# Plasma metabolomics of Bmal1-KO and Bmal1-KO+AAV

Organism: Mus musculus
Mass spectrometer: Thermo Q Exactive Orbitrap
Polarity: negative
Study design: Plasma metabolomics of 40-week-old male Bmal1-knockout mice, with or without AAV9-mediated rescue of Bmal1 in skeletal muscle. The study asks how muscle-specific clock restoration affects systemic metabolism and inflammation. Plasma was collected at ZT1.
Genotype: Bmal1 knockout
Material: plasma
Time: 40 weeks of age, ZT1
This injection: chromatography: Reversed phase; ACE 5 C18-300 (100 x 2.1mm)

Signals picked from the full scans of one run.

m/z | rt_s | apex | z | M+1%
241.032 | 135 | 1.6e5 | 1 | 9
215.053 | 135 | 4.6e5 | 1 | 8
162.995 | 135 | 1.7e5 | - | -
188.017 | 135 | 1.5e5 | - | -
228.135 | 135 | 2.8e5 | 1 | 12
261.006 | 135 | 1.3e5 | - | -
283.103 | 135 | 1.2e5 | - | -
89.991 | 135 | 9.4e4 | - | -
297.056 | 136 | 3.4e5 | 1 | 14
202.964 | 136 | 2.4e5 | 1 | 4
187.001 | 136 | 1.7e5 | - | -
160.998 | 136 | 5.8e5 | 1 | 5
259.998 | 136 | 1.9e5 | - | -
96.969 | 136 | 1.6e5 | - | -
232.997 | 136 | 3.9e5 | - | -
245.043 | 136 | 3.1e5 | 1 | 11
239.014 | 136 | 2.8e5 | - | -
214.076 | 136 | 2.5e5 | - | -
90.027 | 136 | 2.4e5 | - | -
275.062 | 136 | 1.4e5 | 1 | 22
217.119 | 136 | 4.4e5 | 1 | 12
291.039 | 136 | 3.6e5 | 1 | 11
242.114 | 137 | 1.4e5 | - | -
175.024 | 137 | 1.2e5 | - | -
382.097 | 137 | 1.4e5 | 1 | 26
418.140 | 137 | 1.1e5 | 1 | 40
188.046 | 137 | 1.0e5 | - | -
287.045 | 137 | 9.6e4 | - | -
333.051 | 137 | 1.6e5 | - | -
258.092 | 138 | 4.3e5 | 1 | 11
180.015 | 138 | 3.4e5 | 1 | 4
304.097 | 138 | 6.3e5 | 1 | 13
219.008 | 138 | 3.8e5 | 1 | 7
265.092 | 138 | 1.9e5 | 1 | 14
276.103 | 138 | 2.7e5 | 1 | 13
261.055 | 138 | 1.6e5 | - | -
491.192 | 138 | 1.5e5 | 1 | 23
547.328 | 138 | 8.4e5 | 1 | 28
576.281 | 138 | 3.9e5 | 1 | 33
160.061 | 138 | 3.3e5 | 1 | 8
191.013 | 138 | 3.2e5 | - | -
445.187 | 138 | 1.4e5 | - | -
144.066 | 138 | 9.5e4 | - | -
221.066 | 138 | 6.2e5 | 1 | 9
145.050 | 138 | 6.2e5 | 1 | 7
256.116 | 138 | 3.4e5 | 1 | 13
283.163 | 138 | 2.1e5 | - | -
318.086 | 138 | 1.1e5 | - | -
390.190 | 139 | 1.8e5 | 1 | 15
213.038 | 139 | 9.4e4 | - | -
361.106 | 139 | 2.0e5 | - | -
276.017 | 139 | 2.6e5 | 1 | 14
204.981 | 140 | 7.6e5 | 1 | 6
159.030 | 140 | 6.9e5 | 1 | 9
165.022 | 140 | 1.8e5 | - | -
128.071 | 140 | 1.3e5 | - | -
357.177 | 140 | 1.6e5 | 1 | 17
266.062 | 140 | 2.0e5 | 1 | 10
462.239 | 141 | 4.7e5 | 1 | 22
262.059 | 141 | 2.2e5 | 1 | 8
244.067 | 141 | 1.3e5 | 1 | 21
377.107 | 141 | 1.3e5 | 1 | 17
355.125 | 141 | 7.5e5 | 1 | 17
272.088 | 141 | 6.8e5 | 1 | 12
226.083 | 141 | 4.2e5 | 1 | 11
260.045 | 141 | 2.6e5 | - | -
377.150 | 141 | 1.6e5 | 1 | 20
102.956 | 141 | 1.4e5 | - | -
169.050 | 141 | 3.3e5 | 1 | 10
151.040 | 141 | 2.7e5 | 1 | 9
180.973 | 141 | 1.6e5 | - | -
157.011 | 142 | 3.9e5 | 1 | 6
178.977 | 142 | 1.7e5 | - | -
201.038 | 142 | 1.3e5 | - | -
133.050 | 142 | 8.4e5 | 1 | 5
198.038 | 142 | 4.9e5 | 1 | 8
242.064 | 142 | 1.4e5 | - | -
216.098 | 143 | 4.6e5 | 1 | 9
330.130 | 143 | 2.2e5 | 1 | 13
283.090 | 143 | 1.4e5 | - | -
266.025 | 143 | 1.0e5 | 1 | 14
256.080 | 143 | 5.9e5 | 1 | 11
88.040 | 143 | 5.6e5 | - | -
188.017 | 143 | 1.2e5 | 1 | 11
147.066 | 144 | 3.3e5 | 1 | 8
231.045 | 144 | 1.8e5 | 1 | 14
247.073 | 145 | 6.8e5 | 1 | 10
77.054 | 145 | 3.6e5 | - | -
297.056 | 145 | 1.8e5 | 1 | 14
291.039 | 145 | 1.4e5 | 1 | 15
265.077 | 145 | 1.4e5 | 1 | 8
264.000 | 145 | 1.4e5 | 1 | 8
160.842 | 145 | 1.3e5 | - | -
162.839 | 145 | 1.3e5 | - | -
245.042 | 145 | 1.1e5 | - | -
102.027 | 145 | 1.1e5 | - | -
189.031 | 145 | 1.9e5 | - | -
120.038 | 146 | 4.8e5 | - | -
142.051 | 146 | 1.6e5 | - | -
261.052 | 146 | 4.6e5 | - | -
